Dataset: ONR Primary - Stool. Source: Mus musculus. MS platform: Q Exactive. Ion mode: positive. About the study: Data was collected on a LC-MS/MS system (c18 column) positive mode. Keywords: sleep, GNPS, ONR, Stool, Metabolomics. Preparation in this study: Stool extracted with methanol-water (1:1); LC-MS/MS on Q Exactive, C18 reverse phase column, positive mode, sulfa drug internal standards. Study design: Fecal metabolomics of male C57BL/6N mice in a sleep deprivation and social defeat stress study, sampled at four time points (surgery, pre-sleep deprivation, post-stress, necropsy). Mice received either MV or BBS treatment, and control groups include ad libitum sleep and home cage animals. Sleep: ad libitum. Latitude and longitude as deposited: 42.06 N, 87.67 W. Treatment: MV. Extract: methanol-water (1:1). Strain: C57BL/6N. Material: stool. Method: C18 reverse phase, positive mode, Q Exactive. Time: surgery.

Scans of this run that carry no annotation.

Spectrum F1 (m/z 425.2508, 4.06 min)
-----
53.9256 = 0.04
59.9266 = 0.05
81.0699 = 0.07
93.0700 = 0.05
95.0857 = 0.06
107.0853 = 0.06
119.0859 = 0.08
121.1012 = 0.11
147.1157 = 0.06
159.1170 = 0.08
173.1320 = 0.06
202.1542 = 0.05
374.6621 = 0.06
425.2538 = 1.00
-----

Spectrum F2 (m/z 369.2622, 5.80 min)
-----
69.0702 = 0.08
81.0699 = 0.10
83.0858 = 0.08
85.0286 = 0.08
95.0856 = 0.10
107.0855 = 0.09
109.1011 = 0.09
121.1012 = 0.15
124.0891 = 0.07
135.1165 = 0.25
161.1332 = 0.07
277.2145 = 0.08
305.1453 = 0.06
369.2623 = 1.00
-----

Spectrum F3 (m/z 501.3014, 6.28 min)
-----
95.0852 = 0.05
192.1868 = 0.04
198.1519 = 0.05
214.9154 = 0.05
501.2965 = 1.00
-----

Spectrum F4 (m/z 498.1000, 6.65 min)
-----
52.0001 = 0.46
59.0496 = 0.50
72.9734 = 0.47
243.7973 = 0.56
498.1004 = 1.00
-----

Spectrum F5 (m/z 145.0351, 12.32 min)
-----
62.9294 = 0.06
78.9972 = 0.01
84.9598 = 0.22
97.0076 = 0.08
102.9701 = 0.04
103.9555 = 0.02
104.0086 = 0.02
120.9654 = 0.01
120.9809 = 0.02
121.9661 = 0.23
122.0191 = 1.00
126.9556 = 0.03
145.0353 = 0.02
-----
